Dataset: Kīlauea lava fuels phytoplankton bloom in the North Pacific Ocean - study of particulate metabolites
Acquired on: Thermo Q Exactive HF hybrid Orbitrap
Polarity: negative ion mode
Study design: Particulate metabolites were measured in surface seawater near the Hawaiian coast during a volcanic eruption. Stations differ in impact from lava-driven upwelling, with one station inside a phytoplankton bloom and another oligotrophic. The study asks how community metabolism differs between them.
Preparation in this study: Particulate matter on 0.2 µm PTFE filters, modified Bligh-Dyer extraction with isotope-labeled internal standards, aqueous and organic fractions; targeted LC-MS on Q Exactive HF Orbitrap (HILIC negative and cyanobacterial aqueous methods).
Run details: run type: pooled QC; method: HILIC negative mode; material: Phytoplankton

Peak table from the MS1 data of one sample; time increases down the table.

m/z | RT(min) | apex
218.9696 | 17.27 | 7.3e4
138.0188 | 17.30 | 9.9e4
117.0184 | 17.32 | 8.0e4
209.0088 | 17.33 | 3.1e5
165.0187 | 17.35 | 1.7e5
155.9996 | 17.35 | 1.6e5
316.8905 | 17.35 | 1.1e5
263.9124 | 17.35 | 1.0e5
105.0447 | 17.35 | 7.2e4
253.9223 | 17.35 | 5.2e4
195.9054 | 17.36 | 2.2e5
143.9148 | 17.36 | 1.8e5
238.9127 | 17.36 | 9.0e4
101.0233 | 17.36 | 6.6e4
214.0808 | 17.38 | 2.7e5
61.0099 | 17.38 | 1.4e5
132.0557 | 17.39 | 2.9e5
145.0512 | 17.39 | 2.0e5
98.0236 | 17.39 | 1.1e5
136.8908 | 17.41 | 1.6e5
216.8534 | 17.41 | 1.2e5
92.0243 | 17.42 | 1.5e5
91.0290 | 17.42 | 1.4e5
121.0509 | 17.42 | 1.3e5
96.9764 | 17.42 | 1.0e5
130.0401 | 17.42 | 9.7e4
120.0557 | 17.42 | 9.4e4
95.0240 | 17.42 | 7.2e4
118.9258 | 17.44 | 2.3e5
60.9741 | 17.44 | 1.3e5
192.9109 | 17.44 | 8.1e4
129.0911 | 17.44 | 7.3e4
196.9031 | 17.44 | 6.2e4
61.0269 | 17.45 | 2.4e5
60.9668 | 17.49 | 1.4e5
98.9654 | 17.52 | 1.2e5
138.0187 | 17.52 | 7.3e4
60.9794 | 17.53 | 1.0e5
61.1156 | 17.53 | 8.8e4
107.9330 | 17.55 | 6.9e4
105.9349 | 17.56 | 1.7e5
227.6970 | 17.56 | 1.2e5
228.0701 | 17.56 | 7.9e4
133.0173 | 17.58 | 5.7e4
109.0397 | 17.59 | 2.8e5
92.0243 | 17.59 | 1.5e5
105.0447 | 17.59 | 5.6e4
156.9957 | 17.61 | 4.9e4
98.9655 | 17.64 | 1.4e5
171.1384 | 17.64 | 8.5e4
222.9300 | 17.64 | 7.5e4
218.9696 | 17.64 | 5.8e4
60.9567 | 17.65 | 1.9e5
164.9387 | 17.67 | 7.7e4
161.9792 | 17.73 | 8.4e4
283.6296 | 17.73 | 8.4e4
129.0911 | 17.73 | 6.5e4
270.0662 | 17.75 | 6.8e4
129.0547 | 17.76 | 6.9e4
132.0558 | 17.78 | 2.1e5
91.0290 | 17.81 | 2.9e5
145.0511 | 17.81 | 2.4e5
92.0243 | 17.81 | 2.3e5
81.0447 | 17.81 | 1.0e5
123.0553 | 17.81 | 9.7e4
210.9079 | 17.81 | 6.3e4
157.0117 | 17.81 | 6.0e4
60.9667 | 17.82 | 1.7e5
98.9655 | 17.82 | 1.4e5
264.9431 | 17.82 | 5.2e4
143.0704 | 17.82 | 4.9e4
131.0816 | 17.84 | 1.1e5
117.0183 | 17.84 | 6.6e4
61.0168 | 17.85 | 1.5e5
63.9996 | 17.85 | 8.7e4
61.0026 | 17.87 | 2.1e5
107.9331 | 17.87 | 6.7e4
135.9817 | 17.90 | 1.0e5
89.0233 | 17.92 | 7.4e4
190.9181 | 17.92 | 6.5e4
173.1038 | 17.93 | 2.4e5
60.9474 | 17.93 | 2.0e5
61.0359 | 17.93 | 1.6e5
101.0233 | 17.93 | 9.2e4
61.0087 | 17.95 | 8.8e4
60.9789 | 17.96 | 1.4e5
212.8344 | 17.96 | 8.2e4
129.0911 | 17.96 | 7.2e4
138.0187 | 17.99 | 7.4e4
150.9496 | 17.99 | 5.4e4
98.9655 | 18.01 | 1.1e5
60.9742 | 18.01 | 1.0e5
264.9433 | 18.01 | 8.6e4
218.9698 | 18.02 | 6.2e4
108.9364 | 18.04 | 5.8e4
348.8700 | 18.05 | 2.8e5
61.0097 | 18.05 | 1.1e5
162.9761 | 18.05 | 6.5e4
61.0359 | 18.07 | 1.1e5
164.9388 | 18.09 | 8.9e4
